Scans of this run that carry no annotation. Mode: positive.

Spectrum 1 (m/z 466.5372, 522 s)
102.065 219
162.902 175
261.053 350
264.229 175
301.054 193
319.176 219
338.941 210
349.664 53
358.964 96
389.363 158
466.534 999

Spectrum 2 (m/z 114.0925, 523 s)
113.075 235
114.091 999

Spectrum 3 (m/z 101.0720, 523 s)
100.514 344
101.073 999

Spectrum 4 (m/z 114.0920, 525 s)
96.084 116
114.091 999

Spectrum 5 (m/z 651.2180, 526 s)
108.087 153
115.079 181
115.115 144
117.090 330
137.112 172
175.132 195
233.181 139
264.268 177
291.190 246
316.997 153
337.104 999
339.110 135
513.335 135
632.598 135

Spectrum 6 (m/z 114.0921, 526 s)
112.143 143
114.092 999

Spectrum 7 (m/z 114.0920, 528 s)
77.288 80
114.092 999

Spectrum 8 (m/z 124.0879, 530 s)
123.093 66
124.031 114
124.086 999
124.122 66

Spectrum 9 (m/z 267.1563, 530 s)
167.100 203
200.963 168
226.254 88
240.203 221
249.155 300
267.154 999

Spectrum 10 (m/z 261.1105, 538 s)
109.105 221
220.074 195
227.164 310
255.898 177
261.112 999

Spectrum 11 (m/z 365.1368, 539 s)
97.102 266
115.101 158
123.042 194
124.038 230
168.078 237
173.159 280
190.908 180
195.105 151
243.233 158
302.992 137
347.307 151
348.284 165
363.173 230
365.140 999

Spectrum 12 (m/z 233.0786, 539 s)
190.903 160
233.081 999

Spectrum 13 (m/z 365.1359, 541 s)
115.115 141
164.082 114
173.147 128
177.103 123
185.132 141
211.102 141
255.212 154
265.141 26
340.933 70
348.308 62
363.201 106
365.137 999

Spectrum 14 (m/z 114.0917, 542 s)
97.068 180
102.957 126
114.093 999

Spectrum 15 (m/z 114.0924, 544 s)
111.515 188
114.091 999

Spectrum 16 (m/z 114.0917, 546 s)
78.078 52
114.092 999

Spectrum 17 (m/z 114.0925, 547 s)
113.994 104
114.091 999

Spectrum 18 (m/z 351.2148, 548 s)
249.122 128
264.208 158
273.227 143
281.165 150
297.171 143
332.994 113
333.310 210
334.169 218
349.156 240
349.200 195
351.212 999

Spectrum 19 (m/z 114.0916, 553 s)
114.091 999
114.152 113

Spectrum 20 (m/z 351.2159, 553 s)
103.072 150
150.904 37
233.076 162
258.926 150
292.194 100
307.256 125
313.984 37
331.179 125
333.317 106
342.937 81
349.199 250
351.214 999

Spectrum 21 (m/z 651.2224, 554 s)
173.153 270
175.131 379
226.174 178
231.155 178
317.228 218
335.743 178
337.104 999
338.108 339
339.116 207
425.309 172
443.262 172
525.362 178
649.576 201
649.702 247

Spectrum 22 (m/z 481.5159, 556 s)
121.103 205
162.911 180
163.144 213
167.142 295
201.071 188
223.088 213
249.137 213
256.161 188
256.261 319
297.174 237
328.344 237
337.083 188
464.516 311
481.518 999

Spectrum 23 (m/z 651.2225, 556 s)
81.032 192
101.070 185
117.094 218
175.134 212
313.239 199
332.220 192
337.103 999
338.108 370
350.207 185
397.220 205
409.289 311
484.342 258
505.997 185
649.581 390

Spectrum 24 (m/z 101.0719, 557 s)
100.100 194
101.070 999
101.105 306

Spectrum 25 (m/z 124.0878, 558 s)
83.063 47
124.087 999

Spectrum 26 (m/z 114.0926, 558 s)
114.092 999
114.126 270

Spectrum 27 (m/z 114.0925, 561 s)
96.045 200
114.093 999

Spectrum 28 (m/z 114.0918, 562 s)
79.030 241
114.092 999

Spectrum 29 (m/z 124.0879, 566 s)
107.061 69
124.087 999

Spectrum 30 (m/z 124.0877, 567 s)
83.063 47
124.087 999

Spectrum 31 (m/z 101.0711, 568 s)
100.074 266
101.073 999
101.113 210

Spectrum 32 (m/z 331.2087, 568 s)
149.062 560
150.054 275
155.107 204
183.103 235
186.107 255
203.116 367
206.153 347
228.152 204
284.850 204
311.259 265
329.166 265
329.199 336
329.227 255
331.205 999

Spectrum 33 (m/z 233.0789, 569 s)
145.097 201
190.908 151
190.979 216
215.135 223
233.079 999

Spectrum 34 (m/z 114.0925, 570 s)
113.105 200
113.894 50
114.056 266
114.093 999

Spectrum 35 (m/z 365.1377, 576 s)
96.035 63
184.074 102
217.111 63
222.015 102
227.963 63
251.122 105
265.154 96
296.872 60
307.189 90
345.161 96
346.116 87
349.202 57
363.218 66
365.137 999

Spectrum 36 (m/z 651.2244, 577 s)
115.109 179
173.155 169
175.133 169
205.110 159
251.065 174
285.866 169
337.102 999
338.111 184
380.240 169
634.663 159
648.100 251
648.134 210
648.441 492
649.094 169

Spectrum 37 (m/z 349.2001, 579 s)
105.033 179
113.058 261
151.097 231
185.083 194
209.119 171
233.066 157
333.292 89
347.212 201
349.198 999

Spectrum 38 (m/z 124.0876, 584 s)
88.930 67
124.087 999

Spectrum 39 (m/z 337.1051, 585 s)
99.033 55
101.059 65
149.099 98
190.905 58
239.858 35
275.202 50
280.177 23
314.022 30
335.179 58
335.225 105
337.105 999

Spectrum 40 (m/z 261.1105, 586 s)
101.048 167
225.145 81
227.163 117
243.166 142
244.087 112
261.111 999

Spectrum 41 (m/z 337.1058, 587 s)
108.062 49
151.100 42
190.905 49
197.204 33
267.155 78
277.911 34
295.197 36
319.281 42
321.241 34
321.287 45
333.793 34
335.181 125
335.213 40
337.106 999

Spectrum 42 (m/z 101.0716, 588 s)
101.072 999
101.089 216
101.118 250

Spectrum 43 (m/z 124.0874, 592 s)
123.093 200
123.958 51
124.048 61
124.087 999

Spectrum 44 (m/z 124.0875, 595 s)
123.091 215
123.900 52
123.958 74
124.034 68
124.087 999
124.131 43
124.153 47

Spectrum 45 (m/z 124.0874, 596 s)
107.061 45
124.088 999

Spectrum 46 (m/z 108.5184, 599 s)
87.004 252
88.008 220
88.027 307
89.967 197
90.948 409
92.950 181
97.013 299
98.013 999
98.961 189

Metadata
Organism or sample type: Homo sapiens
Acquired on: maXis
Material: skin swab, armpit
Time: Week 11
Method: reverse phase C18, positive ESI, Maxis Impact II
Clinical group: healthy
Project: Lululemon clothes study
